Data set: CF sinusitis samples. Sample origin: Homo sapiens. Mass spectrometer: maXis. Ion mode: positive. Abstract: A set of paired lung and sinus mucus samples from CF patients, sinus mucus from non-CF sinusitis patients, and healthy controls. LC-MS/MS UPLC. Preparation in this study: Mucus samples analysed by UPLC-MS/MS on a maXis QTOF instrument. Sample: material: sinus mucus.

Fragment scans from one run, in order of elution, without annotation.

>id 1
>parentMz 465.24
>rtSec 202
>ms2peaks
110.08	11
143.12	9
159.09	9
201.05	12
288.45	10
290.92	11
306.61	10
316.84	12
319.00	9
325.11	9
328.39	10
331.39	9
352.88	16
367.37	11
368.90	12
370.89	22
377.19	10
379.86	9
383.65	11
386.17	9
465.24	100
465.28	15

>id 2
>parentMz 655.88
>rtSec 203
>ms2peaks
157.08	37
226.16	52
290.18	29
299.18	31
325.23	30
326.24	36
371.64	42
374.14	35
428.84	39
441.12	31
511.29	35
525.09	42
539.83	35
539.89	36
555.30	29
555.34	40
563.30	35
563.74	38
575.79	35
597.47	29
622.18	36
655.88	100

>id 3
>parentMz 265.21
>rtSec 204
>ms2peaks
112.11	24
154.62	17
162.95	17
164.11	28
180.95	22
191.64	38
198.16	44
203.96	16
205.16	26
205.67	17
207.16	28
207.66	16
214.17	27
221.93	26
224.18	15
235.18	100
235.68	37
244.18	70
244.69	28
245.18	17
253.92	16
257.19	16

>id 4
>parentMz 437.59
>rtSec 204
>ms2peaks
172.11	40
213.09	46
229.15	34
242.18	41
269.13	91
270.12	63
281.66	93
307.21	81
316.85	34
325.23	100
328.87	36
332.40	34
336.03	37
338.92	41
342.91	37
352.88	36
358.09	38
377.85	41
389.98	36
394.89	40
409.22	36
416.19	55

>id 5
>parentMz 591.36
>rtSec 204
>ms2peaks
105.07	39
110.08	36
114.09	45
129.10	38
133.09	100
161.09	34
177.12	44
276.18	35
320.12	35
341.88	39
353.22	36
358.20	35
435.67	40
440.36	41
476.57	44
486.80	37
506.75	35
512.82	38
538.23	41
563.76	35
569.79	39
575.26	39

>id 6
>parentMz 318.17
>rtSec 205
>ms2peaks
101.95	56
114.09	56
134.94	100
184.95	55
194.91	59
208.58	63
216.06	64
227.40	72
233.62	59
240.46	66
254.66	76
260.92	62
267.92	78
269.93	64
271.94	61
278.91	71
287.92	64
288.71	56
292.13	56
294.16	56
300.20	63
318.21	56

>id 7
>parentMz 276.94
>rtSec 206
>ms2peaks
134.94	100
160.99	33
162.94	31
170.96	44
180.97	37
183.91	30
186.90	27
192.45	30
194.91	28
203.92	30
205.91	33
208.43	34
212.92	33
213.93	27
218.94	45
221.94	29
222.99	28
238.95	28
240.92	29
244.97	47
251.92	30
267.90	39

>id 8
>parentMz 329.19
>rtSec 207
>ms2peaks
124.58	41
133.09	100
153.08	54
159.03	40
177.11	60
208.97	40
213.93	45
220.12	43
227.90	48
230.93	55
234.91	49
235.19	41
235.91	70
253.07	46
259.40	43
268.90	44
276.99	41
298.40	47
299.40	42
319.90	40
320.68	40
326.23	40

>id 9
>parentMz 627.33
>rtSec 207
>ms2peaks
110.07	20
114.09	18
141.07	21
227.11	29
280.95	20
285.16	23
349.16	25
368.99	21
383.27	19
404.88	19
413.23	27
438.26	18
449.30	24
470.77	25
478.28	20
478.79	19
484.90	23
514.76	19
529.26	19
530.80	21
565.81	19
627.33	100

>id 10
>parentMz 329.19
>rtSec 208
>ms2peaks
133.09	68
152.99	57
180.93	52
191.94	53
203.96	52
222.89	56
234.59	62
244.92	74
263.88	100
263.91	52
267.93	63
268.41	52
269.92	53
270.92	96
280.92	57
283.92	53
284.40	58
290.89	64
290.91	62
293.89	54
299.89	72
299.90	72

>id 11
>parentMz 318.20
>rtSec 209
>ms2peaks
182.96	50
189.96	64
210.95	54
214.89	54
214.92	63
216.89	50
231.94	58
232.94	100
236.93	50
245.04	51
249.91	65
256.95	58
263.84	53
268.42	54
272.41	53
278.90	75
280.11	54
287.43	58
292.93	88
296.92	74
300.28	55
314.94	54

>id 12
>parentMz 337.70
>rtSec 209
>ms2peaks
113.59	35
133.09	37
144.08	37
196.09	39
224.91	36
227.11	36
247.02	37
250.94	34
258.90	34
259.87	37
269.92	35
274.91	49
276.89	49
278.59	34
290.37	35
290.89	50
292.91	100
293.17	36
294.90	70
298.89	37
302.40	39
312.92	73

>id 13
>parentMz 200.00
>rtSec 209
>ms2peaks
72.43	8
102.97	8
114.94	9
115.98	15
116.93	13
120.95	22
122.95	70
134.94	39
135.96	10
138.95	42
140.96	100
141.96	9
142.96	13
150.95	16
152.95	8
156.96	25
158.97	61
160.97	9
161.96	10
174.98	13
175.94	10
176.98	51

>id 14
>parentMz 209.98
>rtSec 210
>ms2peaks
54.94	24
88.95	26
97.96	61
102.95	27
106.96	40
110.98	24
115.97	47
124.97	28
132.95	26
133.98	59
134.48	25
134.95	37
134.98	25
136.95	46
137.91	29
140.96	70
142.98	100
145.95	33
152.96	23
158.97	74
168.93	24
176.98	37

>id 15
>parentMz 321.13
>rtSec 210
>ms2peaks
196.92	58
202.00	52
203.92	53
216.89	53
216.91	56
217.39	67
224.93	60
232.94	77
234.39	51
234.90	49
236.91	75
242.90	100
245.87	58
248.94	56
252.94	49
254.89	48
260.09	81
260.92	96
264.91	49
271.38	56
291.39	66
300.41	56

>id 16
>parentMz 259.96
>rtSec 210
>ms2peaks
101.95	52
106.96	33
124.98	39
128.44	34
133.98	32
144.00	42
152.00	29
158.39	40
158.97	40
177.43	33
191.93	36
198.73	33
200.93	100
208.43	31
218.94	63
219.94	39
232.45	30
234.94	82
236.95	78
237.96	32
251.26	32
254.96	44

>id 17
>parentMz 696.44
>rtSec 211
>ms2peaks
129.10	27
133.09	100
134.10	25
177.12	53
178.12	48
198.09	29
221.14	30
242.09	28
257.40	32
265.17	27
266.16	25
276.14	30
309.19	38
353.23	25
397.25	27
399.27	25
403.85	28
431.82	26
442.29	25
499.75	26
542.23	32
547.36	28

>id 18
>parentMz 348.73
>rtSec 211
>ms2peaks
133.09	100
177.11	56
204.01	39
225.84	38
229.09	37
233.90	36
234.11	37
239.94	39
242.91	42
245.88	41
247.61	39
248.58	45
254.39	39
269.92	39
271.92	37
273.38	46
279.42	46
296.94	38
300.90	42
300.94	39
329.89	42
332.13	38

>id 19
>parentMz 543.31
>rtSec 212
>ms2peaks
197.13	51
213.09	25
312.16	29
326.17	44
339.48	20
393.19	22
395.49	27
397.25	27
425.24	56
438.83	20
442.48	25
444.85	20
451.50	30
452.01	20
465.26	32
493.77	100
494.27	58
494.78	32
498.50	78
499.00	33
507.50	40
543.32	33

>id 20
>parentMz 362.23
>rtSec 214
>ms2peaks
102.07	22
111.08	26
111.57	20
121.05	19
124.08	22
133.09	100
261.41	24
264.88	37
269.94	21
270.88	19
294.86	21
298.99	23
300.88	24
300.98	22
302.89	27
305.87	34
308.23	21
310.89	20
320.90	20
330.90	22
356.92	19
362.19	29

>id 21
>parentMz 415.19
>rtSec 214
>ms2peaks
233.07	37
241.09	10
277.10	19
278.10	9
319.89	10
321.13	13
326.65	10
338.91	9
339.16	9
348.16	17
364.87	10
365.60	9
368.89	9
370.18	40
370.68	17
371.89	12
384.21	64
392.19	100
392.69	31
393.20	21
400.34	9
405.21	11

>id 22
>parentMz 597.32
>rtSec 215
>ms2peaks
120.08	23
126.13	63
145.06	19
226.16	20
276.18	19
299.90	22
327.66	21
354.14	18
358.07	22
384.87	22
389.82	18
423.31	18
442.13	21
445.53	19
453.21	22
497.31	20
522.09	18
527.78	20
541.24	19
543.27	20
597.31	100
597.44	27

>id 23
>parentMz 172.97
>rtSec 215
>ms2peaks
98.97	24
106.96	26
113.94	26
116.93	18
120.94	18
124.07	21
128.00	19
128.98	21
132.00	100
133.98	94
134.48	22
134.94	82
134.98	22
136.99	21
138.95	33
141.96	21
142.99	25
143.49	23
152.95	23
156.09	19
156.96	49
170.96	20

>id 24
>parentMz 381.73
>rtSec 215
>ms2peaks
129.11	48
133.09	100
177.11	53
221.93	49
260.91	51
279.86	59
280.93	56
282.39	51
291.41	53
296.95	56
305.94	57
306.89	52
310.89	57
313.39	51
317.50	57
321.39	51
322.40	54
336.06	57
338.42	52
357.40	52
359.88	51
381.70	88

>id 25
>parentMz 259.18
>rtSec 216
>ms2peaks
97.96	22
120.99	24
124.97	40
133.98	24
142.99	22
143.98	24
146.96	22
164.98	23
175.13	46
198.92	25
200.93	98
201.94	24
215.12	25
216.13	67
218.94	47
225.06	23
229.13	59
234.94	41
236.95	100
244.19	24
257.17	26
259.18	32

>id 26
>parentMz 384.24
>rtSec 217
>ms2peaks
102.07	44
102.57	23
124.08	78
133.09	100
155.10	26
177.11	28
250.91	23
295.41	25
302.87	22
305.86	24
310.22	22
313.03	23
313.21	24
316.22	25
316.91	24
326.89	25
327.86	23
329.07	23
329.89	32
338.88	40
361.22	25
384.21	53

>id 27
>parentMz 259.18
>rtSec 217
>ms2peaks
133.98	59
143.49	38
143.99	33
162.96	34
173.93	34
175.12	32
182.95	35
187.09	32
198.92	71
200.93	100
201.93	44
216.93	52
218.94	75
234.95	31
235.45	40
236.95	98
237.95	53
238.95	47
248.95	35
252.95	43
254.96	68
259.18	47

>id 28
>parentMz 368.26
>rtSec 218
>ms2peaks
158.12	100
159.12	62
173.14	46
188.16	47
196.91	48
230.93	52
241.07	54
242.91	91
266.92	46
267.12	48
275.36	55
278.63	52
289.92	46
299.91	50
300.22	58
301.43	64
307.49	62
308.92	50
320.89	54
327.52	74
332.39	56
344.87	49

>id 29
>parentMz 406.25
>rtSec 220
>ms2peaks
55.23	12
102.07	45
102.57	23
111.07	24
124.08	47
133.09	100
146.10	25
169.14	17
177.11	45
178.12	12
305.59	12
316.94	12
325.88	12
333.65	13
350.37	16
350.87	18
352.38	13
354.37	13
361.87	12
376.40	12
400.67	13
406.22	61

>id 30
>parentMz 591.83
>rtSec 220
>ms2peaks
120.08	35
121.09	19
131.07	18
166.09	35
269.13	26
280.13	34
399.87	20
401.50	19
416.15	22
417.18	56
424.28	19
425.22	19
434.21	100
456.85	19
469.80	19
495.27	25
500.79	20
536.75	19
565.98	19
569.34	22
570.84	20
580.35	19

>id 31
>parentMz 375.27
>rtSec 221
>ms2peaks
116.11	91
127.08	44
131.09	21
158.12	100
186.15	37
205.92	23
230.68	25
231.89	21
256.19	33
277.37	20
291.40	21
294.87	22
294.91	35
298.91	21
305.15	20
308.91	32
312.91	36
328.90	22
329.89	23
330.93	31
341.86	22
343.94	20

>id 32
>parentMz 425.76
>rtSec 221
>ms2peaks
126.13	81
131.07	66
133.09	100
133.59	38
144.08	77
166.09	44
177.11	60
178.59	42
244.81	41
264.12	43
274.39	39
293.20	42
300.92	42
331.39	44
358.88	49
359.87	42
360.86	41
362.13	45
365.20	39
371.55	51
373.85	39
425.73	79

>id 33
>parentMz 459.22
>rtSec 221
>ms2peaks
143.08	22
167.05	22
289.15	24
294.93	22
306.17	23
310.86	28
313.40	23
315.63	24
320.36	25
327.88	23
336.88	22
344.89	28
351.98	22
365.86	22
370.18	22
370.89	28
388.89	26
392.69	22
427.24	22
428.23	25
436.22	100
436.72	44

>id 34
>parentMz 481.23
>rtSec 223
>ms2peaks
189.04	8
207.05	8
219.10	6
233.07	6
234.08	8
251.08	6
304.13	6
323.45	6
328.17	10
348.64	6
370.18	6
407.87	6
414.20	8
436.22	9
450.25	44
450.75	17
458.23	100
458.73	58
459.23	26
460.23	9
460.74	7
461.24	9

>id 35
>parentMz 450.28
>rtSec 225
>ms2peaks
102.07	34
111.07	10
115.08	6
124.08	56
124.58	6
133.09	100
133.59	10
135.10	6
142.10	6
146.10	20
146.60	7
155.10	31
168.11	6
177.11	41
221.14	12
329.89	5
337.18	6
350.87	5
352.88	6
358.86	5
383.50	5
450.25	42

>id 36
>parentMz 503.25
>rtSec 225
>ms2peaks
233.07	6
251.09	5
284.14	5
370.68	5
405.20	5
458.23	10
469.26	15
469.75	7
470.76	6
472.26	39
472.76	12
480.24	100
480.75	55
481.25	14
481.74	12
482.24	5
503.27	5

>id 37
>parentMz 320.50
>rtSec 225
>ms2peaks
87.02	43
102.57	37
161.57	36
171.93	36
174.07	61
196.09	74
204.10	43
207.06	39
218.10	100
233.91	39
240.11	64
242.90	37
251.08	73
260.92	43
262.13	64
262.64	37
266.90	57
271.14	72
277.10	94
284.14	58
295.11	56
303.11	55

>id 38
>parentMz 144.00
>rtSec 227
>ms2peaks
100.95	43
103.94	15
104.01	55
115.97	75
116.93	45
120.94	48
122.32	31
124.98	65
129.07	44
133.98	100
140.95	33

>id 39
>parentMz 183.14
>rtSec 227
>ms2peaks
97.96	69
101.95	48
103.96	29
106.96	39
113.96	36
115.97	68
116.47	37
122.95	38
124.98	92
133.98	68
134.94	49
136.95	39
138.97	30
140.03	34
142.98	100
145.96	32
151.91	31
156.97	31
158.97	63
163.96	33
171.97	31
174.97	44

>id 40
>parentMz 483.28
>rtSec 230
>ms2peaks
133.09	84
144.08	86
157.09	34
166.09	42
166.59	32
177.11	100
187.09	32
188.10	33
194.13	33
200.13	33
217.08	31
221.14	98
234.10	32
245.13	35
312.92	35
316.92	31
336.38	31
352.15	37
371.55	66
377.84	32
396.85	31
413.23	31

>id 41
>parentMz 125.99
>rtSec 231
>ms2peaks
97.99	81
116.93	72
122.94	100

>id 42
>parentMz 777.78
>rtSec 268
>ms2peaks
167.10	77
175.10	54
177.11	44
188.10	43
189.61	54
210.13	100
221.46	58
229.65	52
294.18	52
320.69	45
333.65	52
338.52	49
429.35	51
529.31	43
596.27	63
623.74	48
625.72	58
653.68	56
654.25	47
688.07	49
693.76	52
709.18	45

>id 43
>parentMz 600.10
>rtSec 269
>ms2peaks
124.08	39
133.09	100
144.08	41
155.10	38
160.41	28
166.09	64
166.60	28
177.11	71
188.10	48
189.76	30
199.12	29
210.12	60
221.12	42
221.15	35
232.13	68
250.83	31
254.15	49
254.65	64
265.15	29
276.15	28
389.88	28
525.30	32

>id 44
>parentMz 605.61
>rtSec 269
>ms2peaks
102.07	33
117.10	82
131.07	35
133.09	100
146.09	35
155.10	32
160.41	33
166.09	83
177.62	35
190.12	58
204.44	33
214.11	33
219.12	37
221.14	43
232.13	53
235.79	59
250.47	38
254.15	56
265.16	44
411.83	38
483.14	32
526.80	33

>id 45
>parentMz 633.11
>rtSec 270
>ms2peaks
102.57	38
124.08	58
133.09	82
146.09	35
155.10	31
166.09	50
177.11	100
178.44	33
188.11	50
209.61	33
221.12	32
221.14	52
249.80	34
254.15	30
292.85	30
296.65	33
381.39	31
426.23	33
427.23	30
439.23	38
441.53	31
631.35	58

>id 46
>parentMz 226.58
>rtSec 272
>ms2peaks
97.99	49
122.02	39
128.94	36
135.08	33
137.05	34
144.00	34
144.45	33
146.91	37
154.06	36
163.93	34
168.95	35
173.93	43
175.95	54
182.94	32
183.43	44
183.49	42
184.97	69
191.94	41
192.96	39
193.04	34
200.95	100
202.96	33

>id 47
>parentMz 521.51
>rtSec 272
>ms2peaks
102.07	100
124.08	40
144.07	37
157.09	36
175.08	38
177.11	57
188.61	36
189.76	36
203.76	39
206.44	36
210.12	36
235.80	35
284.81	38
336.90	45
395.49	63
396.84	38
407.87	35
441.34	37
451.49	80
460.75	35
502.81	36
519.37	89

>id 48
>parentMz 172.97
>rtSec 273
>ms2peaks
92.95	31
106.97	76
107.46	38
108.04	35
113.96	34
113.99	32
115.97	65
116.93	38
122.51	38
124.97	36
130.01	38
132.00	59
133.98	39
136.94	34
138.95	100
139.98	46
142.98	37
145.95	36
150.01	65
156.96	76
161.96	36
170.97	35

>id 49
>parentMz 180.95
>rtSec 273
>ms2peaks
100.98	15
101.95	34
106.27	12
108.94	39
116.93	24
122.95	66
134.94	100
138.97	34
140.96	89
150.95	23
152.96	68
156.95	33
156.97	33
158.97	50
160.94	22
176.98	28
178.97	9

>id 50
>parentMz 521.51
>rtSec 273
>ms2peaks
102.07	66
133.09	100
137.79	71
145.41	62
155.10	64
185.10	66
191.77	82
204.44	62
208.11	71
233.79	77
305.16	62
337.18	66
349.00	57
389.40	63
390.82	58
419.85	58
421.87	59
431.02	60
448.33	65
504.77	69
507.50	66
516.50	62

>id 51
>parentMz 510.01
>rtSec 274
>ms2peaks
102.07	49
133.08	100
144.08	47
151.74	56
168.11	44
179.11	48
188.61	52
195.77	63
218.10	47
225.63	56
232.13	56
387.19	48
388.90	47
396.49	60
399.85	52
404.85	78
418.20	51
418.77	53
420.46	46
450.84	56
463.88	45
472.24	52

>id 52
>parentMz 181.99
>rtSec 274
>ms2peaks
88.95	56
97.96	54
105.00	54
106.96	53
108.06	55
120.95	59
122.95	76
124.97	62
125.25	56
133.98	45
134.94	85
138.97	81
142.96	40
142.98	54
144.93	60
152.95	46
154.99	45
168.97	45
174.97	53
176.98	100
177.97	41
181.99	50

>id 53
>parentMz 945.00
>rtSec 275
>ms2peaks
197.05	58
240.13	49
252.14	56
254.21	58
262.16	61
267.19	62
268.11	51
314.09	52
398.18	54
616.37	51
719.90	58
752.23	62
765.72	49
769.93	52
777.93	64
779.31	64
811.21	70
811.61	50
815.59	50
835.94	50
876.73	55
945.00	100

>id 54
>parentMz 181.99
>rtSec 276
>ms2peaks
97.96	39
100.93	37
101.95	69
106.96	43
107.97	54
111.50	52
115.97	86
116.93	100
120.96	39
122.95	63
124.98	55
127.94	83
133.99	55
134.94	38
136.95	46
142.99	92
145.95	39
150.95	45
152.96	40
161.10	52
163.97	41
176.98	61

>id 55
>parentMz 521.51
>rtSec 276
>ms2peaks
124.08	32
124.58	33
144.08	100
168.11	40
175.09	34
177.12	60
193.11	34
204.44	31
221.12	34
232.14	36
232.63	34
243.11	32
270.65	33
301.91	36
339.47	35
363.20	32
395.54	40
430.89	39
442.48	37
456.80	34
464.31	32
478.80	35

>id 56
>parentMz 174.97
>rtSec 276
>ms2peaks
98.00	27
116.93	42
120.95	30
122.95	33
125.98	30
133.98	23
134.95	39
135.94	27
136.94	21
138.95	58
144.96	25
145.95	26
150.96	22
152.96	21
156.16	19
156.97	100
157.96	26
158.97	38
159.92	12
160.11	29
170.97	24
174.97	88

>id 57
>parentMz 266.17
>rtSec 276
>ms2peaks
132.93	49
133.97	54
134.94	53
150.98	52
162.94	48
165.95	48
174.90	80
177.89	50
184.92	43
198.91	57
200.95	47
201.91	46
201.95	58
205.95	67
212.92	43
220.89	55
228.93	53
235.47	51
240.94	100
242.44	51
242.97	57
243.91	47

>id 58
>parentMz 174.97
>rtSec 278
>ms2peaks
88.96	31
104.94	26
108.99	30
115.97	33
116.93	24
120.94	28
120.96	56
122.02	33
122.95	34
124.97	34
125.94	35
133.98	35
134.01	28
134.97	28
135.94	34
139.96	27
140.97	34
156.97	100
157.96	31
164.47	31
168.97	37
174.97	40

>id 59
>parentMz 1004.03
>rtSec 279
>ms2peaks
135.00	30
288.16	32
365.20	36
366.15	35
659.27	33
683.48	19
685.22	48
728.69	34
772.85	30
805.95	27
823.65	27
827.64	39
873.20	32
911.61	25
914.08	40
944.00	100
944.12	24
945.00	23
945.20	16
945.67	16
946.01	30
950.16	28

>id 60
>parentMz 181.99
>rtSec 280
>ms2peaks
100.93	35
101.95	43
106.96	41
114.95	47
116.93	28
120.96	68
122.95	100
123.95	33
124.98	41
128.99	39
134.94	44
135.96	32
136.96	31
140.96	54
142.95	36
142.99	94
145.96	31
150.95	48
158.97	65
170.05	49
170.96	78
176.98	41

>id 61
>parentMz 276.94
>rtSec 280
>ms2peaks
99.99	39
116.93	38
134.95	57
136.95	43
161.02	43
162.94	62
170.96	40
180.95	73
182.11	41
191.94	43
194.91	43
198.96	41
200.93	71
212.92	62
216.95	45
219.92	42
231.15	39
231.94	42
234.95	100
239.95	44
259.96	44
270.92	44

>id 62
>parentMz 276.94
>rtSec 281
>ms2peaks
122.99	33
134.94	100
146.07	34
152.95	38
164.92	36
168.98	36
170.94	31
170.96	39
195.91	34
198.94	38
198.97	38
199.42	32
201.93	32
204.92	37
206.90	37
206.99	32
221.44	35
230.93	35
249.95	34
252.97	32
254.92	36
261.93	40

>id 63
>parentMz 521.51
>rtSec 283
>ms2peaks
124.04	41
124.08	43
131.39	48
133.09	44
144.08	43
162.75	41
166.09	44
175.09	77
183.10	48
189.76	54
207.79	53
262.20	41
279.82	53
280.82	52
331.89	51
368.47	43
390.36	45
424.99	49
442.50	100
451.50	67
462.24	41
504.27	42
